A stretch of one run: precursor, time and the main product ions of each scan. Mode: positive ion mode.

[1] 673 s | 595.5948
119.0860 22
147.1140 18
153.0466 18
155.0667 22
173.0812 39
212.1602 23
221.1389 18
226.9552 28
243.9497 18
276.1239 19
283.2177 20
313.2747 18
325.2633 21
362.9280 23
525.2824 42
527.2637 22
593.4338 20
593.5406 100

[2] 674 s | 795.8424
143.0733 27
158.9561 35
226.9493 39
337.2843 25
347.1001 25
366.1484 26
441.2990 26
497.3073 52
499.3149 34
523.6017 28
539.3207 100
540.3141 37
660.8097 34
691.5209 28
727.4584 32
791.5042 27
793.4715 32
793.5491 67

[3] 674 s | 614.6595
201.0647 21
208.0564 24
226.9532 21
272.0887 23
390.1865 76
393.1897 25
428.2568 26
441.2850 21
446.2541 36
491.2991 25
502.3092 100
503.3166 54
573.4786 21
591.0453 26
611.3950 24
611.6246 21
611.9224 26
612.4193 30

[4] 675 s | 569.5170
158.9601 46
187.1565 16
226.9520 100
266.2911 21
311.1895 15
339.0918 17
349.1865 16
362.9259 41
371.1605 16
407.2034 16
415.2406 20
430.9115 43
479.7950 15
487.3600 18
526.4328 17
566.3065 17
566.6205 24
567.6464 17

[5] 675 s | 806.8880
158.9618 3
217.0992 3
226.9506 5
301.0858 4
313.2735 12
425.1812 12
467.3705 4
497.3102 9
537.2963 3
555.2990 3
569.3321 4
575.4951 5
611.3776 3
669.4241 4
681.4176 100
682.4235 31
793.5460 7
794.5410 3

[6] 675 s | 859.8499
225.0708 17
226.9471 31
259.0871 15
320.8595 22
321.8725 18
352.3428 16
438.5065 100
439.5013 21
441.2939 74
442.2920 24
443.3001 24
497.2994 20
522.5823 17
539.3101 27
795.5603 96
796.5540 48
796.6080 36
857.7638 17

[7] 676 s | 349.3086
160.1301 100
218.1701 53
287.1633 47
333.3322 70
347.1194 61
347.1714 46
347.2728 77

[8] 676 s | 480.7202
98.9836 29
127.1524 27
150.0247 33
210.9946 29
217.0987 29
222.2476 28
226.9489 27
227.2527 28
237.8474 32
254.2835 27
275.1667 27
312.0847 36
315.0915 32
392.1022 36
441.2985 100
447.2034 29
478.3206 52
478.3983 44

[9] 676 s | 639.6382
109.0978 23
170.1235 23
199.0839 25
199.1092 22
226.9499 55
229.1372 22
235.0998 28
265.9738 21
282.3253 22
283.2641 24
294.1339 23
350.2029 28
407.3611 23
569.3149 27
570.3093 23
637.3056 22
637.4174 28
637.5137 100

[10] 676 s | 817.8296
99.0410 8
150.9815 8
221.2313 7
226.9540 11
341.2091 7
362.9349 8
497.3097 20
499.3135 13
515.8947 10
524.8286 7
545.3734 7
560.3154 9
561.3049 11
683.4660 12
684.4395 8
813.5611 17
814.5615 15
815.5294 100

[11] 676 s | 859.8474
226.9505 73
286.2537 21
387.2750 23
433.2770 20
438.5049 66
439.5217 35
441.2960 100
442.2996 23
443.2977 33
560.3766 21
614.4363 25
681.4372 24
789.7104 20
793.5432 30
795.5567 71
796.6252 31
817.5566 25
836.2711 21

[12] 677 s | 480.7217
143.1429 48
158.9642 49
177.0889 35
185.0401 33
243.9466 31
291.1764 33
310.1491 43
323.1136 41
342.2955 43
357.1145 33
359.1440 35
423.2555 41
434.7116 43
440.2882 32
441.2957 100
442.2974 82
462.2484 35
478.2247 33

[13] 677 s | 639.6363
100.0874 55
108.0804 84
204.1411 87
205.1429 48
226.9521 83
230.1174 60
265.9633 58
279.1618 50
283.2621 100
343.1353 49
351.2133 48
431.9175 50
567.4929 49
569.3124 59
572.4743 67
591.3158 50
598.8801 53
637.5180 97

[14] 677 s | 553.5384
110.0915 9
135.1196 9
240.2714 9
279.2583 9
368.3178 9
420.8782 12
425.2226 9
441.2196 22
442.2177 10
497.2813 100
498.2830 57
508.5449 62
509.5475 38
532.4726 21
550.6347 23
551.3590 80
551.6350 10
551.8342 13

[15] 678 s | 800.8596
158.9689 45
197.9851 41
226.9501 39
270.9783 43
273.1015 38
430.9161 71
469.9330 45
522.5956 98
631.3430 39
634.8975 54
667.4813 44
670.5485 39
692.2108 39
707.4591 43
791.8150 40
796.5669 44
797.5701 100
798.5468 68

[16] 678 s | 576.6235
226.1744 15
226.9567 12
247.2393 12
251.0521 26
297.3266 10
307.1104 50
309.1408 11
352.9045 10
363.1733 63
364.1768 21
419.2387 18
441.3046 13
462.9674 10
475.3008 100
476.3000 21
520.3541 88
521.3608 41
522.3658 14

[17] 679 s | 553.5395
123.0443 8
366.1833 8
441.2120 8
442.2185 7
472.5452 8
497.2800 100
498.2834 36
499.2903 13
508.5473 25
509.5465 14
510.5552 9
533.4863 12
550.4819 7
550.6279 19
551.0272 7
551.3565 66
551.4636 7
551.6343 15

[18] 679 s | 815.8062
226.9516 70
252.8705 49
265.9645 48
270.0254 48
292.2428 48
362.9222 68
388.1169 53
425.1795 49
455.3026 72
466.2988 55
523.5980 66
532.3208 51
614.8776 54
747.5468 64
792.8439 51
812.5558 100
813.4502 64
813.6021 48

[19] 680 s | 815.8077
150.1262 100
180.0287 39
253.8677 37
257.2264 41
301.1803 34
341.2005 34
399.2128 56
443.3017 35
478.1663 41
497.3044 44
515.9109 60
531.3333 45
682.4263 48
698.8511 34
792.0582 37
813.5237 64
813.6104 48
814.0757 35

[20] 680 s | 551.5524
119.0795 20
163.1500 20
197.9731 22
232.0946 19
252.0544 21
282.3162 28
303.1378 20
354.9169 22
450.4182 19
457.4891 22
481.2642 39
497.2775 33
498.2863 35
508.5446 100
509.5446 63
548.3749 24
548.6036 26
549.8182 19

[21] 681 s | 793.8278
226.9513 47
235.1722 34
252.8763 34
319.2347 40
320.2300 44
362.9424 36
404.9138 37
412.0031 35
430.9158 45
443.3183 35
497.3085 73
498.3128 31
521.1456 32
537.3046 68
539.3101 100
634.8561 32
727.4567 90
791.4831 82

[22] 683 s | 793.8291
109.0247 20
216.9280 18
226.9505 40
239.2369 19
313.2725 33
314.2791 18
319.2250 29
427.1430 19
497.3072 99
498.3151 26
537.2997 100
538.3019 70
631.5006 23
660.5568 23
727.4531 21
728.4692 22
751.4945 17
791.4922 36

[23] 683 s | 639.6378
130.1535 28
150.1241 31
187.1020 29
270.9738 32
362.9276 50
363.9247 26
544.3358 45
556.9651 27
569.4517 100
570.3389 30
570.4591 37
571.3235 39
592.3080 26
636.4565 33
637.3861 41
637.4472 46
637.5797 40
637.8409 27

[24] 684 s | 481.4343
149.0214 24
171.0294 18
210.1186 20
316.2173 21
343.1035 20
363.9159 19
375.1971 20
413.2672 20
432.3225 21
435.3436 20
438.4169 22
439.3006 20
441.2939 100
442.2952 41
443.0660 20
463.4610 19
478.5001 19
479.4053 35

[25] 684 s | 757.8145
135.0770 33
156.0118 31
189.1592 31
197.9754 35
210.1157 45
226.9505 100
265.9572 61
276.1992 37
352.7863 37
402.2628 33
445.2885 35
456.8498 35
499.1835 31
623.2595 34
690.4518 33
743.8333 33
755.4570 60
755.5342 44

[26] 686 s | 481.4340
225.2432 29
270.3054 29
275.1189 29
283.1721 36
325.0491 36
355.9624 30
361.1427 27
369.1917 28
409.1960 29
437.3801 29
439.2838 32
440.4689 28
441.2952 100
442.2987 77
444.4029 31
479.2398 27
479.2972 29
479.4013 32

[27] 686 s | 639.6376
137.1197 60
255.2320 55
263.1566 51
283.2603 71
284.2658 47
287.1515 48
326.8740 49
345.1446 53
376.2132 57
397.6707 64
491.9681 50
529.4667 48
569.2974 100
569.4592 79
605.9182 58
636.4333 79
637.3851 51
637.4221 61

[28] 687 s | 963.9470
226.9534 31
239.2418 25
265.9599 39
273.9658 25
349.0302 24
430.9118 72
455.3165 31
456.3492 25
522.6022 49
523.6060 35
545.2740 25
620.5284 28
659.3588 100
660.3578 51
707.3618 30
801.5480 47
802.5627 24
961.6494 33

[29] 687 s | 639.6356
136.1130 60
158.9635 53
173.1309 55
189.0694 63
217.1039 57
226.9513 100
243.1227 52
283.2587 76
284.2639 56
362.9571 54
407.3317 57
430.9044 80
499.2736 51
507.1271 52
536.4730 51
569.3188 98
636.4271 80
637.3443 60

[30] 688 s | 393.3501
121.0873 47
149.0240 67
158.9618 100
173.0809 64
189.0034 58
197.9727 52
202.1236 51
243.9140 53
256.9575 47
315.1534 52
333.0109 42
385.8921 45
391.1921 87
391.4543 46

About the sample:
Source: Cyanobacteria
Mass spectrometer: maXis
Preparation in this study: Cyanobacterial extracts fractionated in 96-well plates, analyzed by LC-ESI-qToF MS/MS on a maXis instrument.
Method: LC-ESI-qToF MS/MS, maXis
Data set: Cyanobacteria
